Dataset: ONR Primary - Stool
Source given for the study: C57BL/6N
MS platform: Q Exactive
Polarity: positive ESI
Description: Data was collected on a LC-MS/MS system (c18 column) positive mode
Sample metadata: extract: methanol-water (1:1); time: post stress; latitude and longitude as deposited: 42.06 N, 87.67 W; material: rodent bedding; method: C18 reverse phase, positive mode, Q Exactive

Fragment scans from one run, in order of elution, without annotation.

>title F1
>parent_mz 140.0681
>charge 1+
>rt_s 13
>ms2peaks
74.0967 ... 36;
82.0139 ... 172;
100.0243 ... 999;
116.9660 ... 76;
118.0349 ... 363;
123.0402 ... 28;
140.0681 ... 52

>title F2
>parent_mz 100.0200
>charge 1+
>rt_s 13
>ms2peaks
58.9537 ... 289;
58.9982 ... 724;
59.9990 ... 54;
77.0085 ... 614;
78.0093 ... 40;
82.0138 ... 999;
83.0143 ... 56;
95.0189 ... 109

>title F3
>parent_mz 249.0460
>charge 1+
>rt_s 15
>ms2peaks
94.9296 ... 999;
129.0032 ... 146;
143.0189 ... 102;
147.0138 ... 223;
150.9193 ... 49;
155.0189 ... 106;
159.0139 ... 69;
161.0295 ... 63;
171.0138 ... 42;
173.0295 ... 98;
177.0245 ... 45;
189.0244 ... 114;
206.8858 ... 190;
249.0455 ... 132

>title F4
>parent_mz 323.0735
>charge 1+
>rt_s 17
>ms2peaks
84.0808 ... 11;
94.9296 ... 151;
112.8956 ... 166;
143.0191 ... 48;
144.1018 ... 44;
150.9192 ... 11;
161.0295 ... 16;
173.0298 ... 12;
203.0394 ... 20;
206.8857 ... 107;
248.8962 ... 538;
249.8988 ... 13;
306.1183 ... 40;
323.0736 ... 999

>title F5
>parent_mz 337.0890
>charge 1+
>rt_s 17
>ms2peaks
70.0655 ... 149;
127.0240 ... 102;
145.0346 ... 215;
155.0189 ... 212;
157.0345 ... 209;
171.0137 ... 155;
173.0294 ... 205;
199.0085 ... 121;
217.0194 ... 999;
218.0210 ... 123;
229.0192 ... 314;
235.0296 ... 199;
247.0297 ... 145;
337.0898 ... 534

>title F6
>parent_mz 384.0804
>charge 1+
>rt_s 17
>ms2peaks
94.9293 ... 32;
143.0187 ... 37;
201.0147 ... 22;
203.0135 ... 127;
210.9960 ... 57;
212.8518 ... 828;
221.0252 ... 141;
222.9874 ... 39;
248.8960 ... 38;
384.0823 ... 999

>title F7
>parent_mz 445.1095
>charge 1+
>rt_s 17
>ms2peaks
85.0284 ... 79;
94.9291 ... 49;
173.0300 ... 60;
202.8916 ... 92;
204.8895 ... 193;
210.9398 ... 56;
212.8515 ... 100;
214.8492 ... 102;
248.8965 ... 263;
273.0695 ... 64;
308.9030 ... 73;
324.2498 ... 47;
432.7924 ... 50;
445.1114 ... 999

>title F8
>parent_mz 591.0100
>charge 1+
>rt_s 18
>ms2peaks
94.9296 ... 180;
206.8858 ... 155;
248.8962 ... 999;
249.8996 ... 27

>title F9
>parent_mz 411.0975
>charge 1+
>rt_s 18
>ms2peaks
143.0189 ... 156;
155.0189 ... 98;
161.0294 ... 89;
167.0189 ... 63;
173.0294 ... 85;
185.0293 ... 197;
197.0295 ... 72;
227.0401 ... 81;
245.0504 ... 999;
246.0521 ... 127;
249.0454 ... 73;
263.0606 ... 83;
275.0610 ... 91;
305.0711 ... 62

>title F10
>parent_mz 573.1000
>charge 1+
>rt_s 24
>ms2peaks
98.9753 ... 206;
143.0014 ... 150;
158.9964 ... 209;
170.9966 ... 327;
189.0068 ... 223;
201.0070 ... 454;
205.0014 ... 159;
219.0175 ... 427;
237.0280 ... 161;
243.0174 ... 279;
261.0279 ... 999;
279.0385 ... 328;
291.0019 ... 305;
321.0486 ... 268

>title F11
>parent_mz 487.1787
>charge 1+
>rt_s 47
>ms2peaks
61.0345 ... 40;
63.9263 ... 45;
65.8833 ... 36;
147.0436 ... 53;
163.0388 ... 607;
177.0544 ... 202;
178.0582 ... 60;
205.0468 ... 98;
250.0816 ... 46;
283.7713 ... 55;
487.1802 ... 999

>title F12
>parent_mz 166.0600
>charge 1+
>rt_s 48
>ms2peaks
79.0543 ... 27;
84.9598 ... 65;
91.0543 ... 70;
107.0491 ... 30;
119.0491 ... 270;
120.0525 ... 61;
120.0809 ... 46;
123.0442 ... 40;
135.0438 ... 39;
137.0420 ... 26;
139.0393 ... 27;
142.9669 ... 65;
147.0440 ... 999;
148.0477 ... 260

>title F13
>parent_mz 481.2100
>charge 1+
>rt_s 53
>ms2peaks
85.0283 ... 71;
99.9753 ... 71;
163.0392 ... 78;
259.1172 ... 90;
277.1283 ... 681;
301.1411 ... 97;
302.1232 ... 404;
319.1510 ... 999;
320.1539 ... 106;
481.2043 ... 117

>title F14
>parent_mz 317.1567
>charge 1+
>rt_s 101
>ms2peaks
146.0600 ... 62;
155.0679 ... 104;
185.0417 ... 133;
186.7836 ... 19;
203.0518 ... 25;
224.9370 ... 16;
231.0757 ... 31;
273.1226 ... 198;
299.1001 ... 24;
317.1570 ... 999

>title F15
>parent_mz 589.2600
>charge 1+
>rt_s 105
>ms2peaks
61.0434 ... 46;
64.8828 ... 53;
66.9247 ... 47;
69.0563 ... 52;
111.8902 ... 56;
145.0278 ... 69;
177.0545 ... 999;
343.1648 ... 234;
350.3147 ... 65;
373.1748 ... 106;
447.7574 ... 60;
455.7452 ... 56

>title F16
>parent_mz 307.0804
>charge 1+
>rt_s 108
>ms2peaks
69.0338 ... 81;
81.0336 ... 620;
85.0286 ... 29;
99.0438 ... 74;
109.0283 ... 252;
127.0389 ... 71;
145.0284 ... 42;
146.0600 ... 89;
147.0443 ... 23;
163.0389 ... 999;
164.0420 ... 26;
174.0548 ... 26;
177.0542 ... 24;
307.0789 ... 527

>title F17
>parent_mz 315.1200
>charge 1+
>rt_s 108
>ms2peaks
151.0379 ... 63;
161.0597 ... 578;
163.0390 ... 563;
191.0712 ... 89;
195.0807 ... 234;
223.0746 ... 230;
251.0335 ... 245;
251.0700 ... 77;
255.1011 ... 235;
268.0702 ... 62;
283.0657 ... 103;
283.0961 ... 999;
284.1022 ... 106;
315.1227 ... 651

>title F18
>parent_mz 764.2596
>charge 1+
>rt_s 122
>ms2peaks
97.0285 ... 22;
121.0284 ... 999;
127.0387 ... 24;
139.0392 ... 141;
265.0699 ... 99;
283.0811 ... 122

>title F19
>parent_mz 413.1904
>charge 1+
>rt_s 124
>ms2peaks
72.0809 ... 122;
121.0285 ... 90;
136.0620 ... 23;
145.0284 ... 217;
162.0402 ... 22;
163.0391 ... 67;
177.0545 ... 999;
178.0588 ... 66;
203.0527 ... 72;
220.1195 ... 24;
237.1449 ... 137;
248.1284 ... 71;
312.0690 ... 57;
413.1860 ... 211

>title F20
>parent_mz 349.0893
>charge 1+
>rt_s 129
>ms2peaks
50.9604 ... 19;
98.0961 ... 25;
131.0504 ... 27;
147.0445 ... 42;
151.0388 ... 192;
177.0550 ... 167;
233.1119 ... 23;
349.0898 ... 999

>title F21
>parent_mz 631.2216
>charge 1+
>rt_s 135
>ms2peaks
96.0184 ... 35;
113.0204 ... 40;
121.0284 ... 181;
131.9842 ... 42;
147.0451 ... 39;
185.0416 ... 64;
187.0143 ... 36;
232.0701 ... 333;
243.0838 ... 999;
244.0869 ... 45;
309.0745 ... 39;
437.1394 ... 42;
469.1670 ... 49;
631.2211 ... 618

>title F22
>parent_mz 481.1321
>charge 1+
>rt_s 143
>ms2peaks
121.0281 ... 68;
139.0382 ... 54;
150.0556 ... 95;
157.0476 ... 174;
163.0388 ... 96;
174.0773 ... 307;
177.0553 ... 110;
188.9799 ... 59;
273.0766 ... 57;
299.7261 ... 55;
347.0749 ... 206;
365.0839 ... 69;
415.4413 ... 61;
481.1316 ... 999

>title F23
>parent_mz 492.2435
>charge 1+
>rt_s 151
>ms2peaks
72.0812 ... 24;
137.0598 ... 24;
145.0287 ... 27;
150.0550 ... 999;
151.0589 ... 34;
161.0606 ... 71;
163.0397 ... 107;
168.0656 ... 358;
177.0546 ... 232;
193.0860 ... 205;
196.0738 ... 94;
209.0810 ... 29;
211.0968 ... 198;
285.1339 ... 172

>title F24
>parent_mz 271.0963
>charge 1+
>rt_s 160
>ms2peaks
91.0543 ... 101;
119.0494 ... 111;
137.0598 ... 94;
153.0699 ... 158;
155.0855 ... 148;
165.0699 ... 521;
181.0651 ... 112;
183.0804 ... 559;
193.0645 ... 194;
211.0753 ... 600;
221.0595 ... 108;
239.0704 ... 161;
240.0781 ... 110;
271.0946 ... 999

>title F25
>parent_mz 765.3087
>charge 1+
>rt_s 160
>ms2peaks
72.0810 ... 27;
89.1073 ... 22;
145.0286 ... 109;
177.0547 ... 999;
178.0581 ... 42;
248.1283 ... 55;
265.1543 ... 217;
321.0969 ... 26

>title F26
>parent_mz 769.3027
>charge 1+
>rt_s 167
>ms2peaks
145.0288 ... 183;
150.0914 ... 25;
163.0396 ... 22;
177.0547 ... 999;
178.0585 ... 81;
181.0497 ... 654;
199.0611 ... 24;
343.1033 ... 21;
343.1674 ... 38;
441.0337 ... 20;
748.7772 ... 24

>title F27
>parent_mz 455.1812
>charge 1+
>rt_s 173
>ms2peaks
72.0811 ... 718;
100.0758 ... 305;
151.0390 ... 199;
152.0706 ... 138;
177.0544 ... 230;
189.0548 ... 499;
217.0497 ... 244;
272.0546 ... 261;
285.0754 ... 308;
314.1022 ... 120;
339.0862 ... 999;
437.1708 ... 568;
438.1549 ... 420;
455.1772 ... 934

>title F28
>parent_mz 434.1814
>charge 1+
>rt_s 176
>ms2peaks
70.0656 ... 79;
121.0282 ... 70;
147.0442 ... 901;
151.0389 ... 73;
177.0547 ... 999;
181.0498 ... 143;
209.0807 ... 217;
271.0599 ... 65;
273.0740 ... 218;
283.0593 ... 167;
313.0695 ... 240;
314.0737 ... 149;
323.0933 ... 60;
416.1051 ... 60

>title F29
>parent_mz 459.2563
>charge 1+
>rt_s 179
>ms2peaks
72.0811 ... 22;
121.0282 ... 35;
145.0285 ... 93;
146.0317 ... 50;
163.0385 ... 12;
177.0546 ... 355;
178.0580 ... 213;
179.0593 ... 49;
265.1539 ... 19;
266.1586 ... 29;
267.1597 ... 12;
281.1489 ... 13;
282.1536 ... 28;
459.2572 ... 999

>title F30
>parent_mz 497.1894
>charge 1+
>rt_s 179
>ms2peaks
177.0545 ... 57;
273.1212 ... 20;
287.1364 ... 649;
288.1404 ... 53;
313.1161 ... 20;
345.1422 ... 97;
479.1814 ... 23;
497.1896 ... 999

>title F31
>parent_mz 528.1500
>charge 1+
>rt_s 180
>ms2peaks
65.9522 ... 45;
70.0657 ... 55;
74.0523 ... 45;
137.0590 ... 61;
145.0288 ... 101;
147.0443 ... 70;
177.0548 ... 474;
288.9438 ... 49;
309.0748 ... 83;
315.0532 ... 60;
331.0816 ... 999;
332.0838 ... 410;
335.1921 ... 48;
528.1453 ... 266

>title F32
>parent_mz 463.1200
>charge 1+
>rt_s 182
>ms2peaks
147.0444 ... 123;
151.0390 ... 785;
177.0549 ... 191;
313.0703 ... 999;
314.0738 ... 123;
339.0855 ... 98;
343.0816 ... 601;
353.1019 ... 161;
367.0812 ... 420;
379.0814 ... 147;
391.0807 ... 88;
397.0924 ... 203;
409.0936 ... 202;
427.1027 ... 189

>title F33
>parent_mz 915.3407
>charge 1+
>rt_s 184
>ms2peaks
72.0810 ... 26;
89.1075 ... 31;
145.0284 ... 121;
151.0390 ... 339;
169.0494 ... 45;
177.0547 ... 999;
178.0577 ... 53;
248.1280 ... 59;
265.1546 ... 269;
266.1567 ... 22;
295.0803 ... 31;
313.0917 ... 20;
577.2391 ... 45

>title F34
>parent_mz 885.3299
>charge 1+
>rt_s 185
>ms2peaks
121.0284 ... 191;
139.0387 ... 24;
145.0285 ... 153;
177.0547 ... 999;
178.0580 ... 62;
234.1122 ... 118;
248.1271 ... 45;
265.1545 ... 230

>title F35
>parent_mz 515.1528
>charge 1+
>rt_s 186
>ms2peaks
137.0599 ... 188;
145.0285 ... 120;
149.0599 ... 255;
151.0389 ... 378;
163.0388 ... 71;
177.0547 ... 999;
178.0581 ... 94;
199.1082 ... 120;
201.0528 ... 87;
271.0964 ... 88;
273.1113 ... 126;
320.0865 ... 681;
321.0929 ... 156;
515.1526 ... 495

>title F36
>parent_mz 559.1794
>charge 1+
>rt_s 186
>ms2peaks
83.0105 ... 69;
95.0103 ... 207;
113.0210 ... 254;
151.0389 ... 204;
162.0553 ... 99;
171.0417 ... 69;
177.0542 ... 320;
185.0415 ... 368;
189.0525 ... 165;
201.0369 ... 999;
219.0625 ... 61;
232.0707 ... 224;
349.0897 ... 95;
559.1793 ... 777

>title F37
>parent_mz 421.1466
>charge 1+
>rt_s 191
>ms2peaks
137.0597 ... 249;
147.0438 ... 15;
151.0387 ... 56;
163.0388 ... 16;
167.0701 ... 48;
174.1020 ... 17;
177.0545 ... 60;
201.0541 ... 23;
265.0870 ... 24;
268.1808 ... 22;
323.0898 ... 23;
329.1133 ... 23;
378.2381 ... 51;
421.1459 ... 999

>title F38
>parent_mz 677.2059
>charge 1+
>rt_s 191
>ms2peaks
121.0648 ... 69;
141.0525 ... 47;
145.0285 ... 218;
149.0598 ... 180;
153.0917 ... 52;
161.0598 ... 72;
177.0547 ... 999;
178.0579 ... 99;
181.0856 ... 121;
209.0810 ... 363;
210.0849 ... 80;
232.0706 ... 190;
271.0430 ... 67;
633.2220 ... 57

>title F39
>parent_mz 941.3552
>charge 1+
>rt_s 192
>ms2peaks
145.0285 ... 142;
177.0547 ... 999;
178.0579 ... 55;
248.1273 ... 62;
265.1546 ... 220;
321.0959 ... 26

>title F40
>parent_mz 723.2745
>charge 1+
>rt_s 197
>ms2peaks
72.0812 ... 27;
106.0265 ... 136;
137.0687 ... 102;
177.0546 ... 264;
178.0581 ... 34;
205.0478 ... 223;
228.0639 ... 91;
242.0791 ... 237;
243.0852 ... 39;
256.0946 ... 123;
287.1368 ... 275;
463.1843 ... 999;
464.1904 ... 159;
723.2727 ... 93

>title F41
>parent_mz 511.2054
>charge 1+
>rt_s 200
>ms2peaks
133.0645 ... 24;
137.0593 ... 29;
147.0442 ... 24;
161.0598 ... 211;
177.0549 ... 88;
178.0625 ... 98;
193.0863 ... 159;
273.1196 ... 18;
287.1364 ... 299;
313.1143 ... 22;
451.1606 ... 23;
479.1794 ... 61;
493.1578 ... 89;
511.2053 ... 999

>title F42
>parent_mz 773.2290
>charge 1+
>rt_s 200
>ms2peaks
145.0284 ... 189;
147.0446 ... 67;
151.0388 ... 192;
163.0391 ... 429;
169.9699 ... 22;
177.0548 ... 999;
178.0580 ... 46;
205.0473 ... 41;
249.0741 ... 25;
297.0465 ... 23;
312.8080 ... 22;
601.8829 ... 21;
698.9512 ... 22

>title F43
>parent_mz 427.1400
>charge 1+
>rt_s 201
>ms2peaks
145.0281 ... 97;
147.0440 ... 161;
151.0390 ... 114;
177.0547 ... 254;
189.0546 ... 59;
265.1550 ... 49;
277.0848 ... 60;
281.1166 ... 281;
294.0873 ... 50;
303.0645 ... 131;
308.1034 ... 46;
309.1111 ... 121;
335.0912 ... 999;
336.0948 ... 80

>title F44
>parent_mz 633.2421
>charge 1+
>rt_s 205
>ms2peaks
145.0282 ... 49;
147.0441 ... 89;
151.0388 ... 29;
163.0392 ... 80;
177.0547 ... 168;
178.0582 ... 35;
274.1045 ... 60;
287.1364 ... 999;
288.1399 ... 89;
481.1949 ... 183;
633.2419 ... 226

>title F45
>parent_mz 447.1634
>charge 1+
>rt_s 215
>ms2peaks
137.0594 ... 593;
151.0392 ... 172;
177.0544 ... 250;
201.0548 ... 482;
265.0843 ... 159;
277.0851 ... 248;
290.0577 ... 232;
301.1192 ... 170;
305.0807 ... 567;
307.0962 ... 346;
317.0928 ... 325;
325.1080 ... 563;
337.1066 ... 999;
429.1454 ... 151

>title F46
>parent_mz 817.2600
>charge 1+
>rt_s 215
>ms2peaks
97.0284 ... 118;
145.0285 ... 264;
146.0316 ... 57;
147.0435 ... 36;
163.0390 ... 329;
167.0339 ... 21;
177.0547 ... 999;
178.0583 ... 158;
331.0811 ... 642;
332.0845 ... 420;
333.0871 ... 141;
339.1074 ... 23

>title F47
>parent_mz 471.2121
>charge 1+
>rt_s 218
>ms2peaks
147.0441 ... 387;
151.0393 ... 190;
173.0596 ... 314;
175.0386 ... 208;
176.0467 ... 317;
177.0546 ... 409;
186.0313 ... 392;
217.0470 ... 156;
229.0497 ... 743;
246.0499 ... 999;
278.1168 ... 218;
351.0866 ... 554;
383.1132 ... 601;
471.2114 ... 195

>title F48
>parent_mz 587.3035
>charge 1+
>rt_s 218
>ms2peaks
97.0914 ... 24;
140.0667 ... 30;
145.0282 ... 35;
147.0442 ... 107;
163.0389 ... 135;
177.0547 ... 152;
219.7470 ... 23;
264.8324 ... 25;
273.0156 ... 23;
326.2198 ... 26;
425.2504 ... 27;
439.1948 ... 25;
587.3039 ... 999

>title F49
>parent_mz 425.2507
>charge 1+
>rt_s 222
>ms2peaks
119.0496 ... 8;
122.0353 ... 8;
145.0282 ... 13;
147.0444 ... 12;
163.9573 ... 8;
177.0549 ... 69;
235.0757 ... 9;
308.0677 ... 18;
323.0923 ... 101;
324.0935 ... 18;
336.0626 ... 12;
351.0867 ... 90;
352.0893 ... 14;
425.2513 ... 999

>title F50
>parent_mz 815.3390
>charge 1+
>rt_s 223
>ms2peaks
72.0810 ... 50;
89.1074 ... 48;
137.0597 ... 231;
145.0284 ... 187;
147.0441 ... 128;
177.0546 ... 999;
178.0578 ... 55;
231.0657 ... 41;
248.1281 ... 70;
265.1544 ... 330;
331.0809 ... 274;
353.1016 ... 101;
365.1022 ... 75;
441.2002 ... 42

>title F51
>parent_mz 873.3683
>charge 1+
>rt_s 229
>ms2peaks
177.0551 ... 48;
433.1735 ... 999;
434.1761 ... 119;
463.1841 ... 897;
464.1887 ... 111

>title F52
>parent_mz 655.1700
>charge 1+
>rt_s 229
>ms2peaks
137.0596 ... 48;
145.0283 ... 85;
147.0441 ... 80;
149.0598 ... 53;
163.0391 ... 775;
164.0424 ... 27;
177.0547 ... 181;
181.0493 ... 27;
181.0862 ... 46;
205.0472 ... 432;
206.0504 ... 108;
209.0811 ... 98;
331.0812 ... 999;
332.0851 ... 91

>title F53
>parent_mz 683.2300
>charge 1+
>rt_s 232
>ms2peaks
136.0614 ... 29;
137.0598 ... 49;
145.0284 ... 38;
147.0441 ... 250;
167.0709 ... 31;
177.0554 ... 125;
181.0499 ... 86;
205.0472 ... 999;
206.0509 ... 69;
232.0708 ... 46;
245.0807 ... 43;
289.0416 ... 21;
331.0836 ... 98;
383.1490 ... 48

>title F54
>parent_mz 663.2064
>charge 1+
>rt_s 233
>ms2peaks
119.0492 ... 85;
120.0568 ... 37;
145.0287 ... 44;
147.0441 ... 999;
148.0474 ... 50;
151.0387 ... 25;
163.0387 ... 80;
177.0546 ... 127;
221.0810 ... 216;
263.0696 ... 34;
323.0914 ... 438;
324.0959 ... 72;
589.1690 ... 76;
663.2047 ... 32

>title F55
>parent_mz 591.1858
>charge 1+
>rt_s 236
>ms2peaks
104.1069 ... 261;
119.0488 ... 96;
137.0595 ... 170;
147.0440 ... 999;
148.0472 ... 360;
151.0389 ... 90;
177.0545 ... 141;
193.0491 ... 70;
221.0813 ... 218;
222.0844 ... 116;
323.0903 ... 97;
324.0947 ... 132;
533.2502 ... 74;
591.1815 ... 394

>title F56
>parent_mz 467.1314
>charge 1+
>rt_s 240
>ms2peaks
93.0697 ... 17;
145.0282 ... 16;
147.0443 ... 58;
149.0598 ... 19;
155.0430 ... 98;
161.0602 ... 80;
177.0548 ... 113;
178.0584 ... 21;
181.0867 ... 19;
193.0862 ... 19;
201.0561 ... 17;
209.0817 ... 30;
303.0899 ... 19;
467.1322 ... 999

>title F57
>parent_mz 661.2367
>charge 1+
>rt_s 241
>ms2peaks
106.0264 ... 172;
137.0685 ... 119;
147.0441 ... 90;
177.0534 ... 59;
228.0630 ... 82;
242.0788 ... 237;
243.0857 ... 58;
256.0939 ... 117;
285.1206 ... 38;
287.1360 ... 213;
314.1236 ... 33;
463.1840 ... 999;
464.1875 ... 113;
661.2383 ... 137

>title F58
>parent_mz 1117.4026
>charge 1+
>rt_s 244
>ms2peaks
145.0284 ... 177;
177.0546 ... 999;
178.0580 ... 45;
248.1281 ... 33;
265.1545 ... 211;
291.1333 ... 22;
321.0965 ... 23;
441.2021 ... 116

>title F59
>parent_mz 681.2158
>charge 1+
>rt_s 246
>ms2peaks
137.0598 ... 68;
145.0279 ... 117;
147.0440 ... 137;
167.0707 ... 28;
175.0753 ... 26;
177.0545 ... 352;
181.0496 ... 82;
191.0692 ... 29;
205.0473 ... 999;
206.0498 ... 32;
209.0810 ... 30;
323.0917 ... 75;
456.1349 ... 54;
681.2153 ... 26

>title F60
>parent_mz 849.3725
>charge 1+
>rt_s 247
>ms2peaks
72.0809 ... 37;
137.0599 ... 25;
145.0286 ... 199;
147.0441 ... 462;
177.0546 ... 999;
178.0583 ... 80;
201.0549 ... 33;
265.1539 ... 25;
291.0646 ... 62;
323.0913 ... 442;
411.1895 ... 76;
422.1602 ... 84;
439.1862 ... 304;
440.1890 ... 28

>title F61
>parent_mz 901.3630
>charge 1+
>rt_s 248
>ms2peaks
106.0262 ... 247;
137.0685 ... 345;
177.0541 ... 411;
199.0364 ... 999;
242.0784 ... 288;
256.0945 ... 299;
287.1362 ... 316;
313.1147 ... 247;
331.0562 ... 662;
345.0733 ... 548;
419.1577 ... 227;
487.1837 ... 672;
595.2018 ... 419;
901.3609 ... 773

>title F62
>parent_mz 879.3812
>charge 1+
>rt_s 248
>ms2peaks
72.0811 ... 31;
145.0284 ... 231;
177.0547 ... 999;
178.0581 ... 51;
201.0544 ... 32;
248.1281 ... 47;
291.0648 ... 65;
323.0912 ... 294;
324.0944 ... 30;
411.1916 ... 61;
422.1601 ... 36;
439.1863 ... 179;
440.1893 ... 26;
615.2335 ... 26

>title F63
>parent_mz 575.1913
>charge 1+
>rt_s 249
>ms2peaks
109.0648 ... 22;
119.0493 ... 31;
137.0598 ... 999;
138.0632 ... 41;
147.0441 ... 400;
149.0598 ... 28;
177.0545 ... 69;
187.0753 ... 102;
221.0810 ... 294;
277.0870 ... 25;
279.1019 ... 39;
309.1119 ... 31;
311.1275 ... 243;
312.1316 ... 22

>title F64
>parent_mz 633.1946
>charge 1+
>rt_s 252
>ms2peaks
137.0599 ... 26;
140.0686 ... 43;
145.0283 ... 224;
147.0440 ... 122;
177.0546 ... 999;
178.0594 ... 30;
181.0511 ... 21;
221.0812 ... 31;
251.0916 ... 27;
265.1550 ... 91;
291.1329 ... 27;
351.0857 ... 39;
439.1870 ... 40;
633.1945 ... 431

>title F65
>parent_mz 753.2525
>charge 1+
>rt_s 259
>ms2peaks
117.0332 ... 58;
119.0489 ... 60;
137.0597 ... 92;
140.0684 ... 266;
145.0283 ... 250;
147.0440 ... 428;
176.0450 ... 62;
177.0550 ... 751;
178.0580 ... 84;
202.0614 ... 139;
324.0974 ... 372;
355.1164 ... 999;
378.0271 ... 67;
421.1262 ... 114

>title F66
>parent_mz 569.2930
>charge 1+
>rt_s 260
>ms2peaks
119.0490 ... 16;
147.0441 ... 306;
148.0472 ... 16;
177.0546 ... 69;
181.0493 ... 16;
259.0797 ... 14;
349.0710 ... 157;
350.0728 ... 21;
407.2429 ... 26;
444.2289 ... 14;
481.2411 ... 15;
483.2214 ... 152;
484.2234 ... 24;
569.2935 ... 999

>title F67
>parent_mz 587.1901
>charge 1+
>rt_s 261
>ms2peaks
119.0494 ... 44;
145.0282 ... 29;
147.0441 ... 999;
167.0704 ... 91;
177.0548 ... 134;
184.0737 ... 40;
221.0811 ... 433;
235.1442 ... 164;
293.0815 ... 33;
323.0909 ... 200;
349.0708 ... 356;
350.0750 ... 27;
353.0990 ... 31;
423.1396 ... 96

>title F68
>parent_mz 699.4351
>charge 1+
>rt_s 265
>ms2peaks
229.0747 ... 110;
241.1106 ... 22;
247.0852 ... 39;
251.0948 ... 25;
269.1056 ... 118;
287.1160 ... 31;
333.1731 ... 67;
351.1842 ... 111;
369.1947 ... 999;
370.1981 ... 104;
387.2053 ... 146

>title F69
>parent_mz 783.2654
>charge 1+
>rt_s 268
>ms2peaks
108.0271 ... 71;
137.0596 ... 234;
145.0266 ... 598;
147.0439 ... 669;
167.0704 ... 105;
177.0546 ... 599;
178.0577 ... 79;
205.0472 ... 999;
230.0557 ... 74;
290.2198 ... 62;
391.1122 ... 75;
413.1183 ... 255;
435.8088 ... 69;
453.8504 ... 63

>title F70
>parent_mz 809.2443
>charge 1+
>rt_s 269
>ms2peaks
119.0494 ... 80;
120.0571 ... 59;
147.0441 ... 999;
148.0479 ... 32;
177.0542 ... 33;
221.0809 ... 252;
291.0643 ... 37;
323.0910 ... 208;
463.1837 ... 50

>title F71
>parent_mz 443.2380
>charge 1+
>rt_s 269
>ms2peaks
130.0499 ... 165;
145.0284 ... 243;
146.0313 ... 84;
147.0441 ... 369;
151.0390 ... 72;
177.0545 ... 999;
178.0578 ... 436;
266.1574 ... 96;
308.0692 ... 348;
323.0911 ... 272;
351.0862 ... 416;
351.1850 ... 177;
369.1939 ... 287;
387.2044 ... 95

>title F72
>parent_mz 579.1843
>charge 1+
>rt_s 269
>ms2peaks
119.0491 ... 90;
137.0598 ... 77;
147.0440 ... 999;
148.0474 ... 52;
167.0701 ... 54;
177.0554 ... 53;
181.0495 ... 125;
191.0698 ... 68;
207.0654 ... 59;
208.0733 ... 51;
244.0722 ... 61;
259.0597 ... 76;
270.0519 ... 332;
435.1096 ... 54

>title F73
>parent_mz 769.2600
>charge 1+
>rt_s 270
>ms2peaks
137.0598 ... 377;
145.0284 ... 336;
147.0442 ... 224;
175.0365 ... 34;
177.0545 ... 913;
204.0389 ... 95;
205.0470 ... 999;
313.0697 ... 95;
341.0658 ... 217;
449.1265 ... 49;
462.0924 ... 67;
477.1161 ... 105;
479.1332 ... 77;
593.2096 ... 33

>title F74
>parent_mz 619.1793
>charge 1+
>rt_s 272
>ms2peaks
145.0281 ... 192;
147.0439 ... 449;
177.0543 ... 554;
179.0697 ... 165;
186.0289 ... 97;
205.0479 ... 69;
213.0525 ... 45;
230.0547 ... 467;
248.0652 ... 145;
249.0730 ... 999;
251.0917 ... 74;
365.0988 ... 85;
393.0941 ... 110;
619.1796 ... 156

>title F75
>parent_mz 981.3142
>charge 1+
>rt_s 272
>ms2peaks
147.0440 ... 147;
161.0597 ... 28;
175.0369 ... 91;
177.0549 ... 102;
205.0470 ... 999;
206.0502 ... 32;
232.0712 ... 113;
237.0917 ... 23;
289.7984 ... 21;
395.1097 ... 31;
429.1509 ... 100;
469.8699 ... 21;
734.1788 ... 23;
808.6989 ... 23

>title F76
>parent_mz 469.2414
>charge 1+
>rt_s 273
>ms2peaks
75.0720 ... 58;
79.0392 ... 46;
135.0690 ... 52;
137.0579 ... 59;
147.0441 ... 340;
157.0112 ... 414;
195.0994 ... 75;
221.1158 ... 64;
235.0287 ... 67;
239.0241 ... 66;
335.2186 ... 970;
449.7691 ... 66;
469.2368 ... 999

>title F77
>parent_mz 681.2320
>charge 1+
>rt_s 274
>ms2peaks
119.0491 ... 109;
133.0282 ... 222;
137.0597 ... 36;
147.0440 ... 999;
148.0470 ... 44;
175.0751 ... 108;
177.0547 ... 80;
215.0702 ... 67;
289.0851 ... 109;
317.0814 ... 39;
335.0909 ... 619;
336.0952 ... 72;
353.1375 ... 43;
367.1175 ... 228

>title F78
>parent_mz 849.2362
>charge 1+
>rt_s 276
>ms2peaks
119.0501 ... 21;
145.0282 ... 21;
147.0441 ... 999;
148.0481 ... 43;
177.0545 ... 166;
221.0810 ... 602;
243.0618 ... 160;
261.0736 ... 35;
351.0865 ... 41;
351.7040 ... 21;
566.9025 ... 21;
629.1639 ... 21;
775.5233 ... 23

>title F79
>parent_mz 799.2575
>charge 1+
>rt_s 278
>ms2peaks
145.0278 ... 60;
147.0440 ... 207;
167.0698 ... 67;
175.0364 ... 63;
177.0543 ... 121;
204.0395 ... 84;
205.0471 ... 999;
206.0501 ... 34;
232.0703 ... 109;
635.2136 ... 24

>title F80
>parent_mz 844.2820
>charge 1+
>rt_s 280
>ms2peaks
119.0495 ... 65;
147.0440 ... 999;
148.0474 ... 53;
177.0547 ... 79;
221.0808 ... 306;
265.0852 ... 51;
291.0645 ... 20;
323.0912 ... 360;
324.0940 ... 41;
367.1168 ... 58;
589.1691 ... 43

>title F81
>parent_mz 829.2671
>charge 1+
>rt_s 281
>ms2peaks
147.0440 ... 312;
148.0471 ... 59;
177.0549 ... 69;
205.0471 ... 999;
206.0506 ... 53;
221.0811 ... 80;
222.0844 ... 39;
232.0710 ... 150;
245.0784 ... 53;
259.0950 ... 21;
323.0910 ... 22;
459.1643 ... 87

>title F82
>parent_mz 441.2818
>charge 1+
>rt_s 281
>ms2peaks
89.1068 ... 24;
117.0330 ... 23;
119.0487 ... 20;
145.0284 ... 280;
147.0441 ... 158;
177.0546 ... 999;
178.0580 ... 65;
248.1279 ... 37;
265.1543 ... 233;
349.0704 ... 37;
441.2883 ... 458

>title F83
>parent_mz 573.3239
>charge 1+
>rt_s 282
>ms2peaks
86.0815 ... 28;
133.0039 ... 30;
137.0593 ... 137;
147.0440 ... 347;
177.0556 ... 46;
221.0827 ... 43;
389.2278 ... 27;
573.3230 ... 999

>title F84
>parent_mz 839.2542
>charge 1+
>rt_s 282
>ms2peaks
117.0337 ... 39;
119.0494 ... 63;
120.0570 ... 39;
145.0284 ... 373;
147.0440 ... 999;
148.0476 ... 39;
150.0681 ... 42;
177.0546 ... 849;
178.0585 ... 47;
221.0812 ... 194;
251.0911 ... 259;
291.0655 ... 51;
323.0910 ... 399;
349.0728 ... 47

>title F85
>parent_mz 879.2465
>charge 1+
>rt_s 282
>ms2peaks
72.0809 ... 37;
145.0283 ... 215;
147.0440 ... 360;
177.0546 ... 999;
221.0808 ... 221;
243.0627 ... 35;
251.0917 ... 201;
265.1536 ... 47;
273.0730 ... 96;
291.1338 ... 41;
323.0907 ... 34;
325.1088 ... 59;
351.0887 ... 147;
439.1841 ... 73

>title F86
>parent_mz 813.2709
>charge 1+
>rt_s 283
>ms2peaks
145.0280 ... 77;
147.0440 ... 464;
148.0473 ... 40;
167.0699 ... 31;
175.0361 ... 139;
177.0545 ... 276;
202.0595 ... 44;
204.0389 ... 75;
205.0472 ... 999;
221.0809 ... 70;
232.0703 ... 93;
395.1140 ... 27;
471.1613 ... 40;
813.2749 ... 34

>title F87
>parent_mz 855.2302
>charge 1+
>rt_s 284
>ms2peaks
145.0284 ... 111;
147.0441 ... 999;
148.0474 ... 87;
149.0204 ... 73;
169.0490 ... 81;
177.0548 ... 780;
178.0585 ... 89;
199.0363 ... 282;
221.0808 ... 123;
313.0685 ... 688;
343.0782 ... 276;
369.1945 ... 85;
721.0717 ... 61;
774.3245 ... 66

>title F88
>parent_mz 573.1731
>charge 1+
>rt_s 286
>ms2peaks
104.1070 ... 89;
147.0439 ... 999;
148.0476 ... 114;
177.0547 ... 126;
186.0275 ... 93;
202.0596 ... 929;
221.0819 ... 150;
230.0549 ... 701;
231.0623 ... 74;
282.0864 ... 91;
335.0923 ... 270;
393.0955 ... 225;
409.1261 ... 241;
573.1766 ... 708

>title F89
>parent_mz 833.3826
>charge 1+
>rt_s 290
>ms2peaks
140.0678 ... 35;
145.0282 ... 251;
147.0436 ... 99;
177.0545 ... 999;
178.0584 ... 36;
213.1272 ... 724;
248.1287 ... 30;
265.1545 ... 442;
291.1333 ... 28;
357.1649 ... 29;
375.1807 ... 43;
441.2018 ... 189;
709.4395 ... 27;
786.1041 ... 25

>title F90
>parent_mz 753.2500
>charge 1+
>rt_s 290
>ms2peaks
137.0596 ... 320;
147.0438 ... 999;
177.0540 ... 424;
307.0973 ... 124;
325.1018 ... 120;
361.1036 ... 316;
362.1138 ... 488;
363.1189 ... 307;
377.0996 ... 263;
379.1123 ... 117;
392.1232 ... 841;
393.1292 ... 151;
556.1675 ... 111;
753.2496 ... 391

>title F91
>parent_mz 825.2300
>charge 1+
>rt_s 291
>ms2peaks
119.0491 ... 79;
147.0440 ... 999;
148.0466 ... 22;
177.0543 ... 67;
221.0808 ... 510;
222.0836 ... 26;
349.0706 ... 522;
350.0740 ... 64;
367.1186 ... 66
